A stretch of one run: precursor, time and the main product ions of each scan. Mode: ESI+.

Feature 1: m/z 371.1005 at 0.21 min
| m/e | INTENSITY (%) |
| :-: | :-: |
| 129.0414 | 13 |
| 129.0841 | 12 |
| 129.1095 | 9 |
| 129.1357 | 9 |
| 129.1600 | 12 |
| 143.0379 | 13 |
| 191.7739 | 14 |
| 192.8325 | 13 |
| 192.8975 | 11 |
| 192.9630 | 12 |
| 193.0423 | 12 |
| 319.0128 | 11 |
| 341.3528 | 40 |
| 355.0689 | 100 |

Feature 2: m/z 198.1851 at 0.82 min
| m/e | INTENSITY (%) |
| :-: | :-: |
| 54.0273 | 3 |
| 54.0306 | 5 |
| 54.0420 | 6 |
| 54.0473 | 5 |
| 54.0511 | 4 |
| 54.0533 | 3 |
| 54.0648 | 4 |
| 54.0853 | 3 |
| 84.9593 | 58 |
| 114.9548 | 4 |
| 142.9498 | 3 |
| 154.9499 | 10 |
| 170.9447 | 100 |
| 188.9552 | 29 |

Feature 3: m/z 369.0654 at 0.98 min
| m/e | INTENSITY (%) |
| :-: | :-: |
| 129.0838 | 16 |
| 129.1264 | 11 |
| 136.0477 | 25 |
| 142.9469 | 11 |
| 143.0266 | 15 |
| 192.8177 | 15 |
| 192.8631 | 13 |
| 192.9276 | 14 |
| 193.0049 | 12 |
| 249.1069 | 22 |
| 256.0073 | 100 |
| 262.7227 | 14 |
| 341.3500 | 46 |
| 343.1444 | 11 |

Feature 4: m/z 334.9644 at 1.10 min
| m/e | INTENSITY (%) |
| :-: | :-: |
| 129.0780 | 12 |
| 129.1258 | 11 |
| 143.0296 | 19 |
| 192.7813 | 15 |
| 192.8174 | 15 |
| 192.8624 | 18 |
| 192.8894 | 13 |
| 192.9216 | 13 |
| 192.9738 | 11 |
| 192.9959 | 14 |
| 193.0523 | 11 |
| 215.0161 | 41 |
| 236.9976 | 100 |
| 262.7250 | 14 |

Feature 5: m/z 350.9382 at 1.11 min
| m/e | INTENSITY (%) |
| :-: | :-: |
| 129.0840 | 6 |
| 143.0329 | 6 |
| 158.9119 | 57 |
| 192.7797 | 5 |
| 192.8174 | 5 |
| 192.9372 | 5 |
| 193.0159 | 6 |
| 215.0157 | 8 |
| 230.9897 | 29 |
| 252.9714 | 100 |
| 262.7304 | 5 |
| 291.0130 | 8 |
| 341.3145 | 17 |
| 343.1574 | 5 |

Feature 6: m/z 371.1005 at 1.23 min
| m/e | INTENSITY (%) |
| :-: | :-: |
| 129.0712 | 13 |
| 129.1380 | 10 |
| 143.0287 | 16 |
| 192.8042 | 12 |
| 192.8799 | 13 |
| 192.9069 | 9 |
| 192.9223 | 10 |
| 192.9678 | 12 |
| 192.9967 | 10 |
| 193.0734 | 10 |
| 318.8211 | 12 |
| 341.3062 | 42 |
| 343.1549 | 13 |
| 355.0689 | 100 |

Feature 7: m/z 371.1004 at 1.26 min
| m/e | INTENSITY (%) |
| :-: | :-: |
| 129.1151 | 12 |
| 136.0617 | 14 |
| 143.0273 | 12 |
| 192.8379 | 9 |
| 192.8584 | 14 |
| 192.9388 | 11 |
| 192.9691 | 13 |
| 193.0162 | 13 |
| 193.0716 | 9 |
| 262.7278 | 12 |
| 318.9474 | 8 |
| 341.3242 | 38 |
| 343.1545 | 11 |
| 355.0681 | 100 |

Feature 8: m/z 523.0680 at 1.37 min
| m/e | INTENSITY (%) |
| :-: | :-: |
| 143.0283 | 15 |
| 182.0804 | 35 |
| 192.8467 | 8 |
| 192.8678 | 11 |
| 192.9428 | 12 |
| 193.0021 | 14 |
| 193.0781 | 11 |
| 262.7215 | 11 |
| 318.9352 | 9 |
| 341.3545 | 38 |
| 343.1459 | 13 |
| 363.1577 | 10 |
| 443.1104 | 100 |
| 467.0579 | 24 |

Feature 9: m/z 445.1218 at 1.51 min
| m/e | INTENSITY (%) |
| :-: | :-: |
| 129.0927 | 12 |
| 129.1350 | 15 |
| 129.1663 | 14 |
| 143.0332 | 14 |
| 192.8913 | 15 |
| 192.9082 | 13 |
| 192.9496 | 12 |
| 193.0074 | 17 |
| 193.0841 | 17 |
| 262.7133 | 12 |
| 341.0208 | 17 |
| 341.2883 | 54 |
| 343.1386 | 17 |
| 429.0873 | 100 |

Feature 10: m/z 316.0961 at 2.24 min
| m/e | INTENSITY (%) |
| :-: | :-: |
| 129.0743 | 5 |
| 129.0877 | 5 |
| 129.1150 | 6 |
| 129.1682 | 7 |
| 143.0313 | 9 |
| 192.8093 | 5 |
| 192.8261 | 5 |
| 192.8632 | 6 |
| 192.9386 | 6 |
| 192.9631 | 5 |
| 192.9824 | 6 |
| 193.0606 | 5 |
| 203.0478 | 100 |
| 213.0684 | 18 |

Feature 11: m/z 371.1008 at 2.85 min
| m/e | INTENSITY (%) |
| :-: | :-: |
| 129.1207 | 6 |
| 129.1530 | 6 |
| 143.0254 | 10 |
| 192.8168 | 7 |
| 192.8555 | 8 |
| 192.8884 | 5 |
| 192.9325 | 8 |
| 192.9742 | 7 |
| 193.0099 | 6 |
| 262.7058 | 9 |
| 341.3424 | 26 |
| 343.1309 | 6 |
| 348.9345 | 6 |
| 355.0688 | 100 |

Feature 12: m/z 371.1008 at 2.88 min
| m/e | INTENSITY (%) |
| :-: | :-: |
| 129.1145 | 6 |
| 143.0262 | 9 |
| 173.0612 | 12 |
| 192.8069 | 6 |
| 192.8435 | 8 |
| 192.8780 | 8 |
| 192.9225 | 6 |
| 192.9666 | 6 |
| 193.0486 | 8 |
| 262.7291 | 7 |
| 341.3337 | 26 |
| 343.1523 | 7 |
| 353.1842 | 14 |
| 355.0688 | 100 |

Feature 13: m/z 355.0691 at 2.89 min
| m/e | INTENSITY (%) |
| :-: | :-: |
| 129.1196 | 12 |
| 143.0352 | 11 |
| 191.7695 | 11 |
| 192.8499 | 9 |
| 192.8673 | 8 |
| 192.9265 | 8 |
| 192.9833 | 10 |
| 193.0603 | 11 |
| 262.7109 | 8 |
| 266.9990 | 39 |
| 268.9781 | 12 |
| 285.0091 | 100 |
| 341.3084 | 8 |
| 341.3533 | 31 |

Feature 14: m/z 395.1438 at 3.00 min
| m/e | INTENSITY (%) |
| :-: | :-: |
| 129.0815 | 5 |
| 129.1095 | 5 |
| 129.1204 | 5 |
| 129.1663 | 6 |
| 143.0266 | 7 |
| 192.8546 | 9 |
| 192.9767 | 7 |
| 193.0536 | 7 |
| 219.1121 | 100 |
| 262.7274 | 5 |
| 319.0100 | 5 |
| 341.3229 | 23 |
| 341.4232 | 6 |
| 343.1527 | 6 |

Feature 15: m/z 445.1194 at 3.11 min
| m/e | INTENSITY (%) |
| :-: | :-: |
| 129.1313 | 10 |
| 143.0347 | 14 |
| 191.7697 | 12 |
| 192.8661 | 15 |
| 192.8953 | 13 |
| 192.9439 | 15 |
| 193.0487 | 10 |
| 262.7128 | 14 |
| 319.1278 | 10 |
| 341.0145 | 16 |
| 341.3349 | 39 |
| 343.1329 | 12 |
| 359.0256 | 10 |
| 429.0876 | 100 |

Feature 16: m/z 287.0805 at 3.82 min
| m/e | INTENSITY (%) |
| :-: | :-: |
| 129.1233 | 8 |
| 129.1452 | 9 |
| 129.1545 | 7 |
| 143.0378 | 11 |
| 177.0671 | 100 |
| 191.7725 | 9 |
| 192.8682 | 9 |
| 192.8878 | 6 |
| 192.9062 | 8 |
| 192.9363 | 7 |
| 192.9674 | 9 |
| 192.9836 | 7 |
| 193.1038 | 10 |
| 262.7238 | 7 |

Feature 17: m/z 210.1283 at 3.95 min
| m/e | INTENSITY (%) |
| :-: | :-: |
| 54.0494 | 20 |
| 54.0517 | 22 |
| 54.0569 | 16 |
| 54.0628 | 24 |
| 54.0654 | 18 |
| 54.0685 | 31 |
| 54.0718 | 18 |
| 54.0748 | 22 |
| 54.0798 | 15 |
| 54.0826 | 19 |
| 191.0892 | 17 |
| 192.0728 | 15 |
| 192.0951 | 100 |
| 193.1015 | 22 |

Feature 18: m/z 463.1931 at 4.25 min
| m/e | INTENSITY (%) |
| :-: | :-: |
| 143.0240 | 3 |
| 173.0582 | 6 |
| 191.1035 | 35 |
| 192.7823 | 3 |
| 192.8571 | 4 |
| 192.8860 | 3 |
| 192.9461 | 3 |
| 192.9760 | 3 |
| 193.0526 | 3 |
| 262.7180 | 3 |
| 287.1608 | 100 |
| 341.3505 | 13 |
| 343.1430 | 4 |
| 353.1795 | 7 |

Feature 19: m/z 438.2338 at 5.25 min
| m/e | INTENSITY (%) |
| :-: | :-: |
| 129.1223 | 5 |
| 143.0393 | 6 |
| 191.7744 | 6 |
| 192.8581 | 4 |
| 192.9398 | 6 |
| 192.9699 | 4 |
| 193.0518 | 4 |
| 220.1074 | 4 |
| 263.1497 | 8 |
| 318.9274 | 4 |
| 341.2981 | 4 |
| 341.3463 | 17 |
| 343.1536 | 6 |
| 394.2441 | 100 |

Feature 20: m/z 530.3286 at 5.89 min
| m/e | INTENSITY (%) |
| :-: | :-: |
| 192.8254 | 5 |
| 192.8630 | 5 |
| 192.9059 | 4 |
| 193.0175 | 4 |
| 253.1655 | 16 |
| 262.7187 | 5 |
| 271.1758 | 11 |
| 341.3659 | 13 |
| 384.2577 | 5 |
| 399.2339 | 22 |
| 417.2448 | 100 |
| 467.0513 | 9 |
| 482.3079 | 5 |
| 512.3169 | 17 |

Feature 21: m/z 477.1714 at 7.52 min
| m/e | INTENSITY (%) |
| :-: | :-: |
| 129.0641 | 7 |
| 129.1204 | 8 |
| 143.0374 | 9 |
| 191.7733 | 8 |
| 192.8108 | 7 |
| 192.8566 | 8 |
| 192.9183 | 7 |
| 262.7304 | 7 |
| 301.1404 | 100 |
| 341.3343 | 26 |
| 343.1553 | 7 |
| 348.9282 | 7 |
| 467.0682 | 16 |
| 474.9278 | 7 |

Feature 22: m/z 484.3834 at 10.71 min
| m/e | INTENSITY (%) |
| :-: | :-: |
| 129.1743 | 9 |
| 143.0230 | 11 |
| 192.9482 | 12 |
| 192.9714 | 10 |
| 192.9971 | 13 |
| 193.0246 | 10 |
| 193.1161 | 14 |
| 193.1640 | 10 |
| 193.1938 | 9 |
| 341.3962 | 41 |
| 343.1627 | 14 |
| 467.0807 | 25 |
| 467.3565 | 100 |
| 474.9090 | 9 |

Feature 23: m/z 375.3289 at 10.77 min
| m/e | INTENSITY (%) |
| :-: | :-: |
| 129.1346 | 9 |
| 129.1478 | 12 |
| 129.1656 | 11 |
| 143.0294 | 17 |
| 192.9023 | 10 |
| 192.9389 | 12 |
| 192.9824 | 10 |
| 193.0128 | 10 |
| 193.0497 | 10 |
| 211.2053 | 19 |
| 262.7261 | 11 |
| 313.2366 | 100 |
| 341.4243 | 33 |
| 343.1501 | 12 |

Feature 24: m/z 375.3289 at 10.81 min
| m/e | INTENSITY (%) |
| :-: | :-: |
| 129.1457 | 10 |
| 129.1564 | 10 |
| 143.0271 | 13 |
| 192.9192 | 11 |
| 192.9520 | 13 |
| 192.9970 | 11 |
| 193.0064 | 11 |
| 193.0269 | 13 |
| 193.0661 | 11 |
| 211.2052 | 23 |
| 313.2362 | 100 |
| 341.3850 | 13 |
| 341.4204 | 38 |
| 343.1470 | 11 |

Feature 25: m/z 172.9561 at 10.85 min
| m/e | INTENSITY (%) |
| :-: | :-: |
| 54.0547 | 17 |
| 54.0571 | 17 |
| 54.0663 | 35 |
| 54.0686 | 34 |
| 54.0747 | 21 |
| 54.0783 | 41 |
| 54.0820 | 27 |
| 129.1484 | 17 |
| 131.9294 | 100 |
| 143.0275 | 16 |

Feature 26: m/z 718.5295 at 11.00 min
| m/e | INTENSITY (%) |
| :-: | :-: |
| 191.7695 | 8 |
| 192.9007 | 9 |
| 192.9942 | 7 |
| 193.0808 | 7 |
| 193.1599 | 7 |
| 262.7198 | 9 |
| 341.3880 | 29 |
| 343.1422 | 9 |
| 467.0553 | 19 |
| 474.9036 | 7 |
| 547.3289 | 7 |
| 572.1355 | 21 |
| 672.5553 | 21 |
| 701.5027 | 100 |

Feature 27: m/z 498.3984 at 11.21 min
| m/e | INTENSITY (%) |
| :-: | :-: |
| 143.0322 | 14 |
| 192.9600 | 11 |
| 192.9745 | 9 |
| 193.0456 | 9 |
| 193.0695 | 8 |
| 193.0851 | 9 |
| 193.1395 | 11 |
| 193.2189 | 11 |
| 262.7132 | 12 |
| 307.6779 | 8 |
| 343.1342 | 14 |
| 467.0439 | 21 |
| 474.8885 | 9 |
| 481.3724 | 100 |

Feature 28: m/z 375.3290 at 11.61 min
| m/e | INTENSITY (%) |
| :-: | :-: |
| 192.9760 | 17 |
| 192.9934 | 12 |
| 193.0327 | 14 |
| 193.0613 | 15 |
| 193.1261 | 18 |
| 193.1497 | 11 |
| 193.2037 | 18 |
| 211.2061 | 26 |
| 262.7117 | 15 |
| 313.2367 | 100 |
| 318.9890 | 11 |
| 319.1311 | 12 |
| 341.3914 | 15 |
| 343.1329 | 14 |

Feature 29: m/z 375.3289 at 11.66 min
| m/e | INTENSITY (%) |
| :-: | :-: |
| 143.0328 | 17 |
| 191.7686 | 20 |
| 192.9185 | 13 |
| 192.9392 | 13 |
| 193.0200 | 16 |
| 193.0858 | 12 |
| 193.1309 | 16 |
| 193.1937 | 12 |
| 211.2052 | 28 |
| 262.7107 | 12 |
| 313.2366 | 100 |
| 341.3107 | 12 |
| 341.4133 | 21 |
| 343.1376 | 14 |

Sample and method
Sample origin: Homo sapiens
Instrument: LTQ Orbitrap
Time: 48 h
Treatment: bilberry (Vaccinium myrtillus) supplement
Method: positive ionization, DDA, LTQ Orbitrap
Material: urine
Dataset: FBMN Bilberry Blueberry Intervention Human Trial Urine
Keywords: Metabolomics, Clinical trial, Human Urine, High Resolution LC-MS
